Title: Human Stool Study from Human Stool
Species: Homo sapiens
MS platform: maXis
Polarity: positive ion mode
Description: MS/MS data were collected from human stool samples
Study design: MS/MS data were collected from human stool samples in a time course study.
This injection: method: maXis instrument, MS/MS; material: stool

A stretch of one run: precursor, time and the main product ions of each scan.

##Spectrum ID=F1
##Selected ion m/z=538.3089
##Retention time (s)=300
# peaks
120.0824 | 0.030,
129.1042 | 0.024,
133.0891 | 0.072,
134.0942 | 0.023,
144.0802 | 0.099,
166.0898 | 0.047,
168.1035 | 0.037,
177.1142 | 0.052,
180.1058 | 0.047,
187.0649 | 0.042,
188.1103 | 0.028,
197.1331 | 0.024,
221.1401 | 0.028,
233.0844 | 0.029,
535.3012 | 0.042,
535.8052 | 0.039,
536.3080 | 0.026,
538.3101 | 1.000
END

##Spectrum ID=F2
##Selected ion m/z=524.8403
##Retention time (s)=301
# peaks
102.0725 | 0.147,
120.0809 | 0.196,
124.0849 | 0.303,
133.0894 | 1.000,
134.0928 | 0.153,
136.0775 | 0.155,
144.0811 | 0.346,
166.0909 | 0.275,
168.1108 | 0.245,
177.1152 | 0.804,
180.1046 | 0.559,
181.1016 | 0.142,
183.1134 | 0.150,
185.1327 | 0.312,
199.1253 | 0.188,
221.1387 | 0.245,
284.2004 | 0.184,
523.2896 | 0.251
END

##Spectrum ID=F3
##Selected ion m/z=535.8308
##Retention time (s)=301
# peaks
102.0725 | 0.270,
133.0892 | 0.396,
144.0824 | 0.460,
147.0662 | 0.298,
166.0961 | 0.682,
167.0986 | 0.238,
168.1077 | 0.410,
177.1163 | 0.964,
180.1061 | 1.000,
221.1420 | 0.276,
257.1171 | 0.254,
268.1715 | 0.248,
281.0815 | 0.284,
305.1580 | 0.264,
360.1471 | 0.256,
413.1855 | 0.258,
419.2226 | 0.316,
471.1464 | 0.266
END

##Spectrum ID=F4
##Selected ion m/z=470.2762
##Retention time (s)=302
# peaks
110.0732 | 0.036,
124.0789 | 0.046,
126.0941 | 0.085,
156.0791 | 0.053,
166.0891 | 0.215,
178.0887 | 0.050,
180.1053 | 0.077,
182.0962 | 0.045,
285.1664 | 0.094,
344.1809 | 0.153,
345.1889 | 1.000,
346.1359 | 0.047,
346.1920 | 0.242,
347.1876 | 0.035,
470.2761 | 0.358
END

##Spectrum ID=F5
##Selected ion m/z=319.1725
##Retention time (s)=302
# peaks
106.0679 | 0.137,
120.0816 | 0.069,
124.0783 | 0.072,
132.0824 | 0.061,
134.0625 | 0.174,
134.0980 | 0.090,
135.0694 | 0.080,
136.0782 | 0.074,
138.0947 | 0.050,
148.0788 | 1.000,
149.0821 | 0.096,
166.0896 | 0.439,
167.0950 | 0.060,
176.0736 | 0.309,
194.0852 | 0.493,
194.1207 | 0.107,
271.1482 | 0.049,
273.1644 | 0.045
END

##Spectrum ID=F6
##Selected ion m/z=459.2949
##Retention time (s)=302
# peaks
122.1045 | 0.185,
149.0993 | 0.181,
157.0667 | 0.194,
160.0795 | 0.183,
163.1168 | 0.195,
166.0891 | 0.415,
180.1045 | 1.000,
181.1062 | 0.201,
215.1487 | 0.213,
229.0544 | 0.479,
230.0594 | 0.233,
321.1956 | 0.187,
330.2157 | 0.478,
331.1981 | 0.201,
343.1728 | 0.187,
413.2831 | 0.481,
414.3039 | 0.332,
459.2971 | 0.763
END

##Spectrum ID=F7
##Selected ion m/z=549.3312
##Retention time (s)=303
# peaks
102.0693 | 0.118,
124.0840 | 0.120,
131.0733 | 0.073,
133.0884 | 1.000,
134.0920 | 0.079,
144.0795 | 0.507,
146.0972 | 0.082,
155.1030 | 0.059,
166.0918 | 0.159,
175.0990 | 0.057,
177.1158 | 0.615,
180.1046 | 0.124,
188.1070 | 0.116,
210.1181 | 0.052,
221.1422 | 0.169,
283.1788 | 0.054,
331.1829 | 0.073,
391.2039 | 0.065
END

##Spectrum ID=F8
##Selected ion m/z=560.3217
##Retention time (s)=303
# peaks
122.0689 | 0.010,
133.0890 | 0.087,
144.0798 | 0.072,
166.0932 | 0.040,
177.1155 | 0.059,
180.1049 | 0.036,
185.1673 | 0.011,
188.1064 | 0.014,
196.0871 | 0.009,
213.1619 | 0.011,
221.1423 | 0.026,
229.0558 | 0.010,
543.2820 | 0.021,
557.3113 | 0.042,
557.8141 | 0.049,
558.3146 | 0.026,
558.8146 | 0.011,
560.3231 | 1.000
END

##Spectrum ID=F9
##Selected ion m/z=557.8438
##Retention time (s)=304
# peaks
124.0842 | 0.085,
133.0892 | 1.000,
134.0914 | 0.131,
144.0794 | 0.652,
166.0919 | 0.472,
177.1154 | 0.846,
178.1155 | 0.104,
180.1058 | 0.181,
188.1044 | 0.166,
210.1157 | 0.108,
218.1029 | 0.105,
221.1424 | 0.246,
233.0695 | 0.086,
287.1471 | 0.115,
328.1766 | 0.079,
349.1910 | 0.082,
391.1981 | 0.075,
543.2761 | 0.189
END

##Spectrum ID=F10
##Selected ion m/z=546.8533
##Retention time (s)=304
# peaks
102.0692 | 0.271,
111.0745 | 0.092,
120.0835 | 0.108,
124.0833 | 0.226,
131.0734 | 0.103,
133.0885 | 1.000,
134.0921 | 0.096,
144.0802 | 0.364,
155.1027 | 0.143,
159.0952 | 0.089,
166.0925 | 0.255,
177.1164 | 0.753,
178.1189 | 0.071,
180.1047 | 0.331,
221.1432 | 0.138,
393.2161 | 0.069,
435.2207 | 0.082,
545.2985 | 0.146
END

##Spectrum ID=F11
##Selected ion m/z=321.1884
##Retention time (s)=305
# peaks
108.0835 | 0.762,
109.0876 | 0.063,
122.0991 | 0.066,
126.0944 | 0.188,
134.0995 | 0.073,
136.0783 | 0.857,
137.0821 | 0.068,
150.0939 | 1.000,
151.0977 | 0.130,
168.1051 | 0.608,
169.1076 | 0.073,
178.0894 | 0.406,
179.0938 | 0.046,
196.1009 | 0.209,
197.1056 | 0.048,
233.1695 | 0.080,
261.1678 | 0.071,
275.1793 | 0.088
END

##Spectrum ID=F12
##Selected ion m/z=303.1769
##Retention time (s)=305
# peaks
108.0849 | 0.171,
120.0817 | 0.112,
121.0887 | 0.214,
122.1006 | 0.095,
124.0777 | 0.161,
136.1144 | 0.121,
138.0935 | 0.330,
150.0927 | 0.194,
162.0934 | 0.175,
166.0889 | 0.194,
175.0800 | 0.130,
180.1059 | 1.000,
181.1077 | 0.112,
188.1423 | 0.105,
245.1678 | 0.209,
271.1449 | 0.099,
272.1529 | 0.103,
301.2275 | 0.147
END

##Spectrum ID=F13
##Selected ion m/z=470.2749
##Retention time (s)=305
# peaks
126.0941 | 0.057,
166.0892 | 0.111,
180.1046 | 0.056,
285.1649 | 0.051,
344.1799 | 0.079,
345.1886 | 1.000,
346.1917 | 0.233,
347.1924 | 0.032,
470.2758 | 0.597
END

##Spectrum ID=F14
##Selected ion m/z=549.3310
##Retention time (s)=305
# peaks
120.0806 | 0.661,
129.1027 | 0.419,
133.0910 | 0.779,
144.0802 | 0.581,
150.0928 | 0.404,
166.0902 | 0.537,
168.1042 | 0.517,
175.1017 | 0.398,
177.1139 | 0.671,
180.1068 | 1.000,
183.1527 | 0.501,
199.1484 | 0.499,
205.0981 | 0.414,
211.1480 | 0.447,
221.1417 | 0.427,
229.1592 | 0.699,
321.1877 | 0.643,
461.7550 | 0.396
END

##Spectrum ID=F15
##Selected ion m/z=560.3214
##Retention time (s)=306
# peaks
102.0700 | 0.421,
120.0821 | 0.126,
124.0841 | 0.354,
133.0891 | 1.000,
146.0953 | 0.249,
155.1024 | 0.231,
168.1074 | 0.212,
177.1151 | 0.560,
178.1201 | 0.138,
180.1036 | 0.230,
199.1271 | 0.124,
215.1440 | 0.102,
221.1418 | 0.120,
229.1197 | 0.114,
240.0926 | 0.094,
281.0866 | 0.086,
557.8242 | 0.144,
560.3206 | 0.654
END

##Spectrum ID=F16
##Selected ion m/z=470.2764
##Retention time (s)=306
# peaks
126.0939 | 0.069,
166.0888 | 0.117,
180.1056 | 0.067,
194.0847 | 0.031,
272.1562 | 0.047,
285.1647 | 0.068,
344.1815 | 0.069,
345.1882 | 1.000,
346.1906 | 0.256,
347.1899 | 0.035,
470.2758 | 0.484
END

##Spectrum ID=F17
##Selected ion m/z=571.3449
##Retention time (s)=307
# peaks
102.0698 | 0.108,
124.0820 | 0.109,
133.0886 | 1.000,
134.0907 | 0.076,
144.0795 | 0.475,
146.0976 | 0.073,
155.1022 | 0.095,
166.0926 | 0.235,
177.1156 | 0.653,
178.1190 | 0.100,
180.1030 | 0.057,
188.1057 | 0.126,
221.1425 | 0.134,
309.1917 | 0.052,
331.1772 | 0.047,
419.2384 | 0.049,
551.3168 | 0.057,
569.3240 | 0.089
END

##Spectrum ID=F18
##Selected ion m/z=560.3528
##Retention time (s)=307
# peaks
89.0617 | 0.032,
102.0705 | 0.378,
111.0781 | 0.040,
113.0630 | 0.034,
117.0943 | 0.032,
124.0823 | 0.247,
133.0885 | 1.000,
134.0908 | 0.076,
146.0971 | 0.141,
155.1013 | 0.170,
168.1088 | 0.067,
175.0996 | 0.071,
177.1152 | 0.278,
178.1186 | 0.033,
180.1039 | 0.109,
199.1288 | 0.052,
221.1431 | 0.085,
272.1472 | 0.034
END

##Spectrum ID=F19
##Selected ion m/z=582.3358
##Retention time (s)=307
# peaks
133.0887 | 0.075,
144.0800 | 0.079,
166.0927 | 0.037,
177.1160 | 0.069,
180.1052 | 0.025,
188.1101 | 0.013,
210.1194 | 0.012,
221.1417 | 0.021,
243.1280 | 0.013,
287.1513 | 0.010,
375.2072 | 0.009,
391.1980 | 0.011,
456.1743 | 0.009,
579.3313 | 0.045,
579.8275 | 0.045,
580.3268 | 0.017,
580.8290 | 0.016,
582.3359 | 1.000
END

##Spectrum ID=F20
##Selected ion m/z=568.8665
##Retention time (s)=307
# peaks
89.0619 | 0.054,
102.0691 | 0.145,
124.0832 | 0.099,
133.0883 | 1.000,
134.0924 | 0.061,
144.0796 | 0.246,
146.0948 | 0.065,
155.1017 | 0.201,
166.0927 | 0.228,
168.1095 | 0.063,
177.1150 | 0.569,
180.1053 | 0.077,
188.1064 | 0.101,
221.1426 | 0.166,
265.1718 | 0.054,
287.1528 | 0.080,
331.1832 | 0.055,
567.3108 | 0.155
END

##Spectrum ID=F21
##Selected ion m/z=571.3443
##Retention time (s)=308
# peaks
102.0704 | 0.121,
124.0818 | 0.121,
131.0717 | 0.089,
133.0887 | 1.000,
144.0792 | 0.623,
155.1015 | 0.089,
166.0931 | 0.203,
177.1151 | 0.580,
178.1192 | 0.073,
180.1058 | 0.271,
188.1061 | 0.121,
221.1398 | 0.159,
281.1661 | 0.240,
287.1509 | 0.089,
321.1233 | 0.071,
391.2044 | 0.079,
526.2974 | 0.096,
569.3246 | 0.111
END

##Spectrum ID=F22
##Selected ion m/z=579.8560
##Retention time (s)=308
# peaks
130.0678 | 0.184,
133.0893 | 1.000,
137.0615 | 0.187,
144.0786 | 0.786,
166.0903 | 0.372,
166.1383 | 0.178,
174.0800 | 0.178,
177.1154 | 0.631,
180.1046 | 0.729,
181.0546 | 0.207,
188.1009 | 0.316,
199.1277 | 0.197,
210.1207 | 0.253,
221.1418 | 0.264,
222.1508 | 0.177,
277.1017 | 0.233,
435.2397 | 0.185,
453.2061 | 0.182
END

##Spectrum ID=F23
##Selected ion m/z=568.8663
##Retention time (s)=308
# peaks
102.0701 | 0.275,
114.0580 | 0.129,
124.0861 | 0.166,
133.0883 | 1.000,
136.0822 | 0.259,
144.0793 | 0.259,
155.1001 | 0.186,
166.0910 | 0.285,
168.1016 | 0.190,
169.0656 | 0.144,
177.1148 | 0.778,
180.1037 | 0.618,
183.1172 | 0.132,
188.1064 | 0.151,
221.1385 | 0.140,
281.1764 | 0.129,
283.1029 | 0.130,
567.3262 | 0.201
END

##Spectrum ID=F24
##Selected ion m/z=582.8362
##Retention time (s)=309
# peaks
102.0733 | 0.092,
130.0849 | 0.106,
133.0887 | 0.396,
144.0811 | 0.100,
155.1037 | 0.134,
156.0781 | 0.091,
168.1063 | 0.083,
177.1181 | 0.553,
180.1053 | 0.292,
188.1082 | 0.087,
199.1354 | 0.087,
210.1193 | 0.090,
234.1158 | 0.090,
424.2072 | 0.092,
579.3248 | 0.083,
580.2081 | 0.087,
580.3610 | 0.085,
582.8339 | 1.000
END

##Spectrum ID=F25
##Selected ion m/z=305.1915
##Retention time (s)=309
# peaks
105.0709 | 0.156,
121.0914 | 0.155,
124.0797 | 0.112,
126.0945 | 0.145,
134.0623 | 0.173,
136.1140 | 0.151,
138.0927 | 0.262,
152.0733 | 0.371,
157.1071 | 0.113,
162.0943 | 0.146,
164.0760 | 0.143,
166.0906 | 0.121,
180.1049 | 1.000,
194.0846 | 0.137,
225.1410 | 0.123,
239.1814 | 0.125,
271.1523 | 0.157,
285.1634 | 0.131
END

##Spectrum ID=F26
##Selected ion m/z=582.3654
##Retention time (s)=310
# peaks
102.0697 | 0.356,
113.0633 | 0.040,
117.0958 | 0.037,
124.0826 | 0.185,
131.0736 | 0.047,
133.0889 | 1.000,
134.0919 | 0.091,
146.0967 | 0.166,
155.1017 | 0.232,
168.1065 | 0.091,
175.1001 | 0.055,
177.1156 | 0.441,
178.1200 | 0.039,
180.1056 | 0.087,
199.1287 | 0.044,
221.1430 | 0.065,
295.0809 | 0.038,
456.2549 | 0.044
END

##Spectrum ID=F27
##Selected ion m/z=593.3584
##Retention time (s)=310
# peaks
102.0694 | 0.085,
124.0833 | 0.086,
131.0727 | 0.053,
133.0884 | 1.000,
134.0923 | 0.125,
144.0794 | 0.507,
155.1020 | 0.109,
166.0931 | 0.266,
177.1156 | 0.669,
178.1207 | 0.107,
180.1058 | 0.063,
188.1060 | 0.141,
199.0997 | 0.056,
199.1329 | 0.064,
210.1193 | 0.058,
221.1431 | 0.184,
303.1770 | 0.066,
375.2069 | 0.054
END

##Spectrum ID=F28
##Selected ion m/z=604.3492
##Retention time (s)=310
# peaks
133.0893 | 0.080,
134.0936 | 0.012,
144.0800 | 0.058,
166.0927 | 0.071,
177.1151 | 0.084,
178.1228 | 0.012,
180.1043 | 0.022,
188.1083 | 0.029,
210.1203 | 0.009,
221.1413 | 0.016,
375.2094 | 0.008,
419.2377 | 0.012,
479.2592 | 0.009,
481.2750 | 0.009,
601.3434 | 0.026,
601.8395 | 0.036,
602.3406 | 0.025,
604.3505 | 1.000
END

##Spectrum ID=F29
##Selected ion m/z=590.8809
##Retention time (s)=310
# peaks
102.0697 | 0.197,
117.0934 | 0.055,
124.0837 | 0.140,
133.0885 | 1.000,
134.0921 | 0.112,
144.0796 | 0.312,
146.0948 | 0.096,
155.1008 | 0.126,
166.0924 | 0.250,
175.0978 | 0.085,
177.1155 | 0.700,
178.1193 | 0.101,
188.1071 | 0.136,
199.1278 | 0.062,
221.1436 | 0.199,
239.1507 | 0.054,
265.1681 | 0.088,
589.3243 | 0.118
END

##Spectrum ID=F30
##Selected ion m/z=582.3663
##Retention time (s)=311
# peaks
102.0693 | 0.476,
110.0744 | 0.068,
111.0761 | 0.098,
124.0835 | 0.326,
131.0741 | 0.073,
133.0881 | 1.000,
134.0958 | 0.079,
146.0961 | 0.165,
155.1012 | 0.121,
166.0878 | 0.066,
168.1087 | 0.136,
175.0972 | 0.070,
177.1132 | 0.458,
180.1054 | 0.148,
221.1429 | 0.097,
295.0807 | 0.182,
345.1857 | 0.123,
373.1287 | 0.062
END

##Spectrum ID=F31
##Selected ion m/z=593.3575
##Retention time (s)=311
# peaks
102.0701 | 0.129,
124.0820 | 0.219,
133.0883 | 1.000,
134.0899 | 0.101,
144.0800 | 0.569,
166.0927 | 0.214,
177.1142 | 0.618,
178.1178 | 0.117,
180.1029 | 0.269,
188.1038 | 0.112,
199.1305 | 0.101,
221.1424 | 0.306,
303.1764 | 0.185,
345.1870 | 0.100,
438.2485 | 0.156,
563.3306 | 0.392,
564.3410 | 0.109,
591.3235 | 0.105
END

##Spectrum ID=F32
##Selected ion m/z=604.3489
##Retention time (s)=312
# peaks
126.0928 | 0.032,
133.0882 | 0.108,
144.0805 | 0.095,
146.1000 | 0.028,
166.0917 | 0.070,
169.1041 | 0.030,
177.1155 | 0.158,
180.1045 | 0.087,
185.0981 | 0.026,
188.1094 | 0.056,
221.1422 | 0.031,
303.1727 | 0.032,
343.1747 | 0.036,
482.2212 | 0.032,
601.3383 | 0.059,
601.8381 | 0.049,
602.3342 | 0.027,
604.3474 | 1.000
END

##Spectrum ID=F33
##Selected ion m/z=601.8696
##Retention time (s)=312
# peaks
102.0662 | 0.328,
124.0824 | 0.236,
126.0923 | 0.316,
133.0883 | 1.000,
144.0812 | 0.839,
155.1033 | 0.363,
166.0913 | 0.635,
168.1042 | 0.365,
177.1157 | 0.942,
180.1037 | 0.989,
188.1050 | 0.476,
210.1162 | 0.279,
215.0510 | 0.353,
221.1434 | 0.497,
251.1207 | 0.233,
303.1764 | 0.305,
306.1503 | 0.235,
359.2002 | 0.245
END

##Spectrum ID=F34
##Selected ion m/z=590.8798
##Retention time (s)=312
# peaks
124.0844 | 0.150,
133.0881 | 1.000,
144.0773 | 0.295,
166.0915 | 0.455,
168.1078 | 0.240,
177.1148 | 0.294,
180.1049 | 0.413,
221.1416 | 0.221,
223.1456 | 0.170,
303.1787 | 0.184,
316.1320 | 0.188,
343.1678 | 0.236,
420.2236 | 0.208,
421.2462 | 0.189,
446.1780 | 0.180,
466.2368 | 0.171,
468.2582 | 0.150,
589.3249 | 0.204
END

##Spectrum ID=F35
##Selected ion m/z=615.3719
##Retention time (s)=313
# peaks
102.0686 | 0.084,
117.0933 | 0.065,
124.0821 | 0.135,
131.0725 | 0.104,
133.0888 | 1.000,
134.0927 | 0.075,
144.0790 | 0.483,
155.1013 | 0.072,
166.0929 | 0.276,
177.1156 | 0.810,
178.1197 | 0.071,
180.1043 | 0.084,
188.1068 | 0.163,
210.1204 | 0.106,
221.1416 | 0.200,
265.1707 | 0.060,
594.3503 | 0.064,
595.3508 | 0.074
END

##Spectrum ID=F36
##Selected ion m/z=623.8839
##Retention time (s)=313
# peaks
133.0887 | 1.000,
134.0957 | 0.091,
136.0780 | 0.108,
144.0802 | 0.682,
155.1019 | 0.092,
166.0924 | 0.705,
177.1158 | 0.849,
178.1209 | 0.111,
180.1049 | 0.129,
188.1063 | 0.269,
210.1204 | 0.230,
221.1426 | 0.286,
265.1664 | 0.124,
452.2271 | 0.097,
466.2413 | 0.225,
467.2509 | 0.128,
613.3535 | 0.094,
622.0425 | 0.437
END

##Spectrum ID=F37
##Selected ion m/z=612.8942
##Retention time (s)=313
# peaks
102.0704 | 0.123,
124.0830 | 0.109,
133.0886 | 1.000,
144.0797 | 0.338,
155.1021 | 0.128,
166.0932 | 0.224,
177.1152 | 0.687,
188.1067 | 0.115,
199.1275 | 0.079,
221.1421 | 0.162,
301.1612 | 0.086,
343.1716 | 0.114,
344.1778 | 0.236,
468.2590 | 0.309,
469.2634 | 0.144,
593.3459 | 0.277,
594.3505 | 0.175,
611.3436 | 0.142
END

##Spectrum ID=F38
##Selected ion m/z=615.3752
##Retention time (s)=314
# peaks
124.0837 | 0.118,
133.0897 | 1.000,
134.0945 | 0.117,
144.0811 | 0.514,
146.0961 | 0.138,
155.0997 | 0.142,
166.0928 | 0.413,
175.0994 | 0.118,
177.1172 | 0.661,
178.1201 | 0.131,
180.1094 | 0.165,
188.1038 | 0.117,
221.1451 | 0.210,
344.1798 | 0.125,
435.2302 | 0.117,
469.2641 | 0.220,
594.3480 | 0.211,
595.3448 | 0.153
END

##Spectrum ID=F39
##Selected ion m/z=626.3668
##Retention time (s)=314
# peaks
133.0893 | 0.081,
144.0802 | 0.152,
166.0921 | 0.045,
177.1175 | 0.077,
180.1063 | 0.139,
301.1626 | 0.036,
359.1754 | 0.054,
377.1783 | 0.219,
378.1835 | 0.071,
466.2496 | 0.124,
467.2521 | 0.072,
468.2664 | 0.038,
484.2529 | 0.056,
502.2671 | 0.132,
503.2685 | 0.038,
592.3334 | 0.044,
623.8581 | 0.054,
626.3675 | 1.000
END

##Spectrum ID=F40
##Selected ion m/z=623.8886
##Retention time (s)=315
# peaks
133.0897 | 0.545,
144.0801 | 0.266,
166.0925 | 0.261,
177.1173 | 0.380,
180.1068 | 0.439,
287.1496 | 0.158,
297.1667 | 0.200,
311.1437 | 0.159,
339.1457 | 0.220,
377.1804 | 0.579,
452.2317 | 0.226,
466.2450 | 0.460,
467.2554 | 0.352,
468.2595 | 0.154,
502.2686 | 0.384,
540.0192 | 0.151,
591.3316 | 0.234,
622.0510 | 1.000
END

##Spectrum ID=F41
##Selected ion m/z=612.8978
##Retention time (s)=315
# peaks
133.0888 | 0.256,
144.0814 | 0.120,
166.0947 | 0.115,
177.1163 | 0.203,
180.1073 | 0.163,
289.1614 | 0.116,
301.1631 | 0.205,
329.1587 | 0.124,
343.1756 | 0.274,
344.1819 | 0.493,
345.1866 | 0.131,
468.2608 | 0.847,
469.2634 | 0.393,
470.2694 | 0.129,
593.3489 | 1.000,
594.3500 | 0.644,
595.3508 | 0.129,
611.3496 | 0.165
END

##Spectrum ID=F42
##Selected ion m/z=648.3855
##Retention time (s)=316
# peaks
133.0910 | 0.072,
134.0923 | 0.018,
144.0821 | 0.061,
166.0950 | 0.049,
177.1175 | 0.062,
188.1088 | 0.025,
210.1231 | 0.016,
221.1451 | 0.017,
377.1855 | 0.047,
378.1874 | 0.017,
466.2531 | 0.013,
484.2599 | 0.013,
502.2725 | 0.036,
503.2762 | 0.020,
645.3769 | 0.041,
645.8769 | 0.031,
646.3766 | 0.026,
648.3867 | 1.000
END

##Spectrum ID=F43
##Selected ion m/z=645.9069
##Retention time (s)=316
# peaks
133.0903 | 1.000,
144.0811 | 0.716,
155.1031 | 0.106,
166.0948 | 0.556,
177.1177 | 0.703,
178.1210 | 0.119,
180.1077 | 0.084,
188.1098 | 0.327,
210.1220 | 0.150,
221.1454 | 0.276,
232.1352 | 0.081,
375.2092 | 0.077,
377.1830 | 0.420,
378.1858 | 0.080,
466.2528 | 0.141,
484.2598 | 0.129,
502.2739 | 0.609,
503.2778 | 0.238
END

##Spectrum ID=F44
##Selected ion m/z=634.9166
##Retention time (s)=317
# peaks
102.0709 | 0.115,
124.0854 | 0.059,
133.0903 | 0.649,
134.0933 | 0.059,
144.0810 | 0.280,
155.1046 | 0.128,
166.0957 | 0.141,
177.1180 | 0.387,
180.1064 | 0.053,
188.1081 | 0.057,
199.1307 | 0.056,
221.1451 | 0.131,
343.1409 | 0.265,
344.1440 | 0.053,
344.1849 | 0.104,
510.2420 | 1.000,
511.2450 | 0.273,
512.2509 | 0.073
END

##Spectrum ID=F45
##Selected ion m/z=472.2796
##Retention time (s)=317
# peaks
124.0840 | 0.044,
168.0778 | 0.075,
180.1149 | 1.000,
181.1180 | 0.133,
303.1921 | 0.177,
304.1941 | 0.041,
345.2054 | 0.038,
347.1850 | 0.142,
348.1874 | 0.034
END

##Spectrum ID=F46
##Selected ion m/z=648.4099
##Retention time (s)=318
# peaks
133.0944 | 0.197,
144.0861 | 0.119,
166.1001 | 0.109,
177.1239 | 0.114,
180.1142 | 0.056,
188.1174 | 0.054,
221.1531 | 0.057,
343.1908 | 0.030,
377.1976 | 0.201,
378.1988 | 0.067,
466.2645 | 0.039,
467.2690 | 0.029,
502.2918 | 0.172,
503.2941 | 0.133,
591.3654 | 0.031,
645.4018 | 0.043,
645.8893 | 0.057,
648.4103 | 1.000
END

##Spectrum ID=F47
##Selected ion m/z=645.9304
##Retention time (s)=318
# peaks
102.0744 | 0.116,
133.0950 | 0.581,
144.0873 | 0.325,
166.1005 | 0.327,
177.1248 | 0.384,
180.1142 | 0.237,
221.1517 | 0.140,
287.1559 | 0.121,
360.1959 | 0.118,
377.1982 | 1.000,
378.2009 | 0.268,
466.2745 | 0.205,
467.2669 | 0.135,
484.2821 | 0.305,
485.2812 | 0.134,
500.2773 | 0.170,
502.2905 | 0.815,
503.2914 | 0.291
END

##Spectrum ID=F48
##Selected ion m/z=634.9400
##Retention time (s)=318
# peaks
102.0749 | 0.129,
124.0899 | 0.103,
133.0963 | 0.519,
134.0988 | 0.114,
144.0860 | 0.424,
166.0994 | 0.192,
175.1057 | 0.090,
177.1251 | 0.279,
180.1147 | 0.410,
229.1684 | 0.090,
293.2032 | 0.098,
343.1519 | 0.293,
343.1907 | 0.140,
344.1979 | 0.213,
469.2941 | 0.093,
510.2600 | 1.000,
511.2667 | 0.258,
512.2682 | 0.125
END

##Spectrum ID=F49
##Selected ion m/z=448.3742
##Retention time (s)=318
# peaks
126.1003 | 0.071,
128.0786 | 0.081,
133.0959 | 0.150,
138.0419 | 0.108,
139.0621 | 0.077,
144.0860 | 0.130,
147.0484 | 0.083,
152.0719 | 0.130,
160.0559 | 0.083,
166.0999 | 0.165,
174.0850 | 0.082,
177.1260 | 0.184,
180.1131 | 0.156,
196.0990 | 0.149,
251.1015 | 0.075,
277.1118 | 0.077,
430.3629 | 1.000,
431.3629 | 0.291
END

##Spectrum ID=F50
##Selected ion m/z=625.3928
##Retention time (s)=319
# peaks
180.1112 | 0.060,
289.1692 | 0.038,
301.1697 | 0.163,
329.1665 | 0.065,
343.1823 | 0.156,
344.1903 | 0.479,
345.1938 | 0.109,
466.2560 | 0.036,
467.2614 | 0.033,
468.2741 | 1.000,
469.2772 | 0.377,
470.2797 | 0.055,
593.3644 | 0.564,
594.3673 | 0.236,
595.3708 | 0.048
END

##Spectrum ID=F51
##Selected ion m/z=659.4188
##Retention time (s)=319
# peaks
102.0732 | 0.125,
124.0872 | 0.078,
131.0778 | 0.085,
133.0928 | 1.000,
134.0975 | 0.063,
144.0839 | 0.431,
146.1004 | 0.050,
155.1065 | 0.110,
166.0986 | 0.276,
175.1060 | 0.053,
177.1207 | 0.669,
178.1223 | 0.054,
180.1103 | 0.079,
188.1121 | 0.121,
199.1332 | 0.077,
210.1258 | 0.050,
221.1479 | 0.152,
265.1781 | 0.059
END

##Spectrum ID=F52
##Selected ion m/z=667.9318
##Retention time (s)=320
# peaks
133.0924 | 1.000,
134.0966 | 0.129,
136.0836 | 0.082,
144.0845 | 0.645,
166.0974 | 0.436,
171.1583 | 0.100,
177.1207 | 0.800,
178.1241 | 0.066,
180.1105 | 0.117,
188.1116 | 0.380,
210.1254 | 0.127,
221.1492 | 0.231,
232.1420 | 0.084,
256.1547 | 0.066,
265.1769 | 0.069,
375.2205 | 0.072,
491.2784 | 0.078,
525.3224 | 0.072
END

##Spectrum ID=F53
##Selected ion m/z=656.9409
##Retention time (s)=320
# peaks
102.0729 | 0.126,
124.0866 | 0.134,
131.0777 | 0.061,
133.0926 | 1.000,
144.0838 | 0.353,
155.1056 | 0.162,
166.0981 | 0.253,
175.1062 | 0.152,
177.1208 | 0.689,
178.1220 | 0.067,
180.1099 | 0.186,
188.1095 | 0.094,
199.1378 | 0.083,
210.1228 | 0.067,
221.1493 | 0.198,
347.1767 | 0.085,
498.2832 | 0.121,
655.3804 | 0.125
END

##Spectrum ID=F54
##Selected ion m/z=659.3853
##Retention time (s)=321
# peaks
133.0862 | 1.000,
144.0768 | 0.375,
166.0858 | 0.691,
177.1115 | 0.562,
180.1016 | 0.127,
204.0644 | 0.290,
221.1347 | 0.136,
303.1693 | 0.128,
325.1180 | 0.567,
337.1176 | 0.639,
448.1853 | 0.202,
450.2066 | 0.207,
462.2001 | 0.133,
466.1953 | 0.199,
478.2004 | 0.199,
490.1974 | 0.445,
522.2225 | 0.293,
631.2787 | 0.471
END

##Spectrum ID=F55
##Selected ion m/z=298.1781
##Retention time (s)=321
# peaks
124.0751 | 0.261,
126.0911 | 0.398,
152.0708 | 0.304,
166.0861 | 0.963,
178.0854 | 0.319,
180.1025 | 0.353,
198.1154 | 0.177,
211.1232 | 0.387,
212.1303 | 0.391,
213.1378 | 0.478,
225.1376 | 0.433,
226.1448 | 0.203,
269.1279 | 0.160,
270.1354 | 0.149,
271.1432 | 0.352,
272.1499 | 0.340,
285.1596 | 1.000,
286.1632 | 0.313
END

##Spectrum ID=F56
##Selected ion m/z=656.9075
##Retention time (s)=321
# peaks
110.0720 | 0.157,
124.0818 | 0.194,
129.1042 | 0.165,
133.0871 | 1.000,
144.0754 | 0.290,
166.0884 | 0.360,
177.1113 | 0.385,
180.1017 | 0.582,
221.1360 | 0.319,
291.1675 | 0.177,
347.1636 | 0.189,
467.2287 | 0.240,
481.9082 | 0.157,
498.2616 | 0.591,
499.2682 | 0.316,
500.2590 | 0.208,
595.3535 | 0.178,
655.3558 | 0.241
END

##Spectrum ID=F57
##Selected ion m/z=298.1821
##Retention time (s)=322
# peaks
124.0773 | 0.278,
126.0931 | 0.449,
134.0977 | 0.208,
152.0722 | 0.347,
160.0769 | 0.221,
166.0882 | 1.000,
178.0881 | 0.363,
180.1040 | 0.431,
211.1252 | 0.350,
212.1328 | 0.479,
213.1398 | 0.411,
225.1414 | 0.392,
226.1451 | 0.209,
271.1484 | 0.312,
272.1542 | 0.362,
273.1593 | 0.177,
285.1628 | 0.972,
286.1688 | 0.213
END

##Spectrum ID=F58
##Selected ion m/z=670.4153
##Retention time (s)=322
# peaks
102.0693 | 0.289,
111.0740 | 0.074,
124.0822 | 0.242,
131.0716 | 0.074,
133.0874 | 1.000,
134.0907 | 0.091,
136.0768 | 0.242,
146.0957 | 0.205,
155.1006 | 0.208,
168.1073 | 0.060,
171.1507 | 0.218,
175.0990 | 0.055,
177.1142 | 0.536,
180.1040 | 0.057,
199.1454 | 0.186,
221.1407 | 0.111,
256.1463 | 0.062,
491.2564 | 0.130
END

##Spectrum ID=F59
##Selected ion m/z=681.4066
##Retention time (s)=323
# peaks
102.0711 | 0.104,
124.0825 | 0.127,
131.0727 | 0.096,
133.0875 | 1.000,
134.0922 | 0.073,
144.0784 | 0.511,
146.0962 | 0.095,
155.1009 | 0.303,
166.0921 | 0.395,
168.1063 | 0.095,
175.0978 | 0.112,
177.1140 | 0.869,
178.1162 | 0.124,
180.1033 | 0.072,
188.1052 | 0.181,
221.1414 | 0.240,
265.1682 | 0.095,
287.1450 | 0.077
END

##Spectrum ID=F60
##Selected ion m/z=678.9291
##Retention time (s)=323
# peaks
102.0684 | 0.159,
117.0893 | 0.073,
124.0812 | 0.110,
133.0874 | 1.000,
134.0921 | 0.130,
144.0775 | 0.434,
146.0953 | 0.114,
155.1004 | 0.089,
166.0926 | 0.318,
168.1067 | 0.083,
175.0988 | 0.100,
177.1139 | 0.756,
178.1169 | 0.086,
188.1052 | 0.133,
199.1266 | 0.097,
221.1404 | 0.301,
287.1455 | 0.109,
677.3727 | 0.084
END

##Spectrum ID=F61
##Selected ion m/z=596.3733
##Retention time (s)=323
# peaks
126.0945 | 0.089,
166.0907 | 0.200,
180.1063 | 0.102,
285.1668 | 0.035,
303.1776 | 0.067,
327.1784 | 0.035,
344.1810 | 0.077,
345.1929 | 0.810,
345.8040 | 0.033,
346.1942 | 0.428,
347.1952 | 0.056,
470.2831 | 1.000,
470.9940 | 0.046,
471.2830 | 0.867,
472.2834 | 0.149,
596.3701 | 0.673
END

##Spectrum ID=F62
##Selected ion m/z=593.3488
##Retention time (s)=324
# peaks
126.0946 | 0.072,
166.0905 | 0.155,
180.1062 | 0.079,
303.1775 | 0.054,
344.1818 | 0.100,
345.1927 | 0.786,
346.1936 | 0.315,
470.2829 | 1.000,
470.9933 | 0.041,
471.2824 | 0.721,
472.2835 | 0.039
END

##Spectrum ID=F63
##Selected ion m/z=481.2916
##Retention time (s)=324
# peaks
145.1046 | 0.468,
159.1203 | 0.367,
161.1356 | 0.380,
171.1201 | 0.499,
173.1360 | 0.492,
187.1527 | 0.615,
233.1586 | 0.413,
243.1440 | 0.589,
303.1676 | 0.368,
309.1916 | 0.497,
315.2397 | 1.000,
323.2072 | 0.370,
325.2242 | 0.413,
327.2037 | 0.477,
339.2402 | 0.369,
369.2142 | 0.435,
375.2610 | 0.442,
385.2475 | 0.564
END

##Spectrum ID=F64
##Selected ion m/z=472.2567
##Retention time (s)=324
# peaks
102.0698 | 0.036,
108.0493 | 0.031,
124.0802 | 0.052,
133.0903 | 0.116,
168.0697 | 0.105,
168.1063 | 0.153,
177.1157 | 0.072,
180.1060 | 1.000,
181.1088 | 0.126,
196.0925 | 0.036,
293.1934 | 0.041,
303.1772 | 0.187,
345.1875 | 0.041,
347.1685 | 0.184,
348.1730 | 0.040,
470.2739 | 0.035
END

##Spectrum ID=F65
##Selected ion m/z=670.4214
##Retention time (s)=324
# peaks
102.0720 | 0.505,
124.0827 | 0.269,
133.0886 | 1.000,
136.0759 | 0.330,
144.0822 | 0.253,
146.0967 | 0.327,
155.1065 | 0.214,
166.0939 | 0.326,
168.1104 | 0.269,
171.1509 | 0.334,
177.1152 | 0.340,
180.1048 | 0.205,
199.1491 | 0.380,
221.1442 | 0.181,
470.2772 | 0.189,
491.2610 | 0.300,
667.3585 | 0.181,
667.9000 | 0.233
END

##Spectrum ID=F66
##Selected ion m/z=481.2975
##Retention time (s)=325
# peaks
119.0896 | 0.300,
145.1057 | 0.345,
159.1221 | 0.320,
161.1376 | 0.494,
173.1390 | 0.354,
187.1548 | 0.439,
241.1683 | 0.329,
243.1458 | 0.536,
259.1766 | 0.314,
309.1939 | 0.488,
315.2412 | 1.000,
323.2108 | 0.343,
327.2065 | 0.453,
339.2447 | 0.405,
357.2523 | 0.319,
375.2664 | 0.419,
385.2544 | 0.440,
403.2629 | 0.309
END

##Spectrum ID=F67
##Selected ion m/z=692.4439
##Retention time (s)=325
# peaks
102.0706 | 0.329,
111.0771 | 0.082,
113.0638 | 0.061,
117.0961 | 0.055,
124.0843 | 0.347,
131.0735 | 0.060,
133.0907 | 1.000,
134.0956 | 0.121,
144.0829 | 0.088,
146.0994 | 0.140,
155.1031 | 0.214,
164.1109 | 0.044,
175.1032 | 0.110,
177.1172 | 0.698,
180.1079 | 0.074,
199.1322 | 0.066,
221.1469 | 0.154,
431.1921 | 0.104
END

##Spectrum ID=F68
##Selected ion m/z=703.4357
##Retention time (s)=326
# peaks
102.0707 | 0.112,
124.0848 | 0.117,
131.0746 | 0.089,
133.0907 | 1.000,
134.0941 | 0.137,
144.0811 | 0.551,
155.1035 | 0.169,
166.0949 | 0.393,
175.1031 | 0.071,
177.1180 | 0.755,
178.1194 | 0.078,
180.1067 | 0.061,
188.1094 | 0.196,
199.1313 | 0.085,
221.1454 | 0.222,
265.1729 | 0.104,
699.9073 | 0.066,
701.4186 | 0.062
END

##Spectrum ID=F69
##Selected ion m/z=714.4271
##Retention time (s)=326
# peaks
133.0898 | 0.117,
144.0807 | 0.105,
166.0943 | 0.093,
177.1188 | 0.115,
180.1067 | 0.023,
181.0538 | 0.015,
188.1087 | 0.049,
199.1034 | 0.015,
210.1227 | 0.046,
221.1474 | 0.022,
232.1388 | 0.024,
254.1548 | 0.018,
265.1739 | 0.019,
331.1827 | 0.018,
711.4167 | 0.035,
711.9238 | 0.037,
712.4309 | 0.015,
714.4285 | 1.000
END

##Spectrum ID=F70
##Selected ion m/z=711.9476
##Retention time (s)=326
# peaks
133.0905 | 1.000,
144.0821 | 0.476,
146.0975 | 0.167,
155.1037 | 0.104,
166.0942 | 0.599,
177.1184 | 0.648,
179.1270 | 0.099,
180.1086 | 0.200,
188.1095 | 0.412,
199.1340 | 0.091,
210.1220 | 0.228,
221.1459 | 0.333,
232.1371 | 0.102,
254.1500 | 0.090,
265.1706 | 0.086,
375.2169 | 0.086,
419.2365 | 0.093,
525.3025 | 0.092
END

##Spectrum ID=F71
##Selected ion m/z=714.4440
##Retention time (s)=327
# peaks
102.0721 | 0.079,
124.0861 | 0.138,
133.0926 | 0.448,
134.0946 | 0.081,
144.0822 | 0.119,
146.1009 | 0.106,
155.1056 | 0.112,
166.0973 | 0.067,
168.1118 | 0.060,
177.1196 | 0.290,
188.1112 | 0.116,
199.1340 | 0.089,
210.1241 | 0.053,
221.1482 | 0.130,
711.4224 | 0.084,
711.9404 | 0.047,
712.4201 | 0.050,
714.4367 | 1.000
END

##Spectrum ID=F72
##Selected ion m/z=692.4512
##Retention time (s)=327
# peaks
97.0324 | 0.141,
102.0730 | 0.415,
111.0767 | 0.152,
120.0822 | 0.139,
124.0841 | 0.328,
133.0924 | 1.000,
136.0804 | 0.173,
139.0467 | 0.149,
155.1055 | 0.165,
177.1189 | 0.570,
180.1109 | 0.429,
291.1828 | 0.158,
303.1809 | 0.139,
335.2113 | 0.150,
431.1982 | 0.380,
432.2209 | 0.146,
527.1861 | 0.134,
595.3718 | 0.139
END

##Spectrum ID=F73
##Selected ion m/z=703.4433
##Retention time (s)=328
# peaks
124.0849 | 0.293,
133.0917 | 0.735,
134.0973 | 0.185,
144.0820 | 0.809,
166.0952 | 0.390,
177.1207 | 0.611,
180.1094 | 1.000,
188.1108 | 0.284,
221.1438 | 0.182,
265.1766 | 0.205,
301.1661 | 0.312,
303.2156 | 0.204,
314.1746 | 0.190,
372.1503 | 0.182,
408.2319 | 0.199,
412.1043 | 0.210,
431.1973 | 0.246,
700.3849 | 0.213
END

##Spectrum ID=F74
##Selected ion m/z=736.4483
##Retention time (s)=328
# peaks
113.0668 | 0.014,
133.0916 | 0.095,
144.0832 | 0.100,
145.0835 | 0.017,
166.0964 | 0.088,
177.1195 | 0.085,
178.1255 | 0.021,
180.1106 | 0.038,
188.1103 | 0.050,
210.1259 | 0.037,
221.1486 | 0.037,
265.1750 | 0.018,
276.1671 | 0.014,
293.2003 | 0.015,
733.4343 | 0.026,
733.9422 | 0.033,
734.4464 | 0.022,
736.4493 | 1.000
END
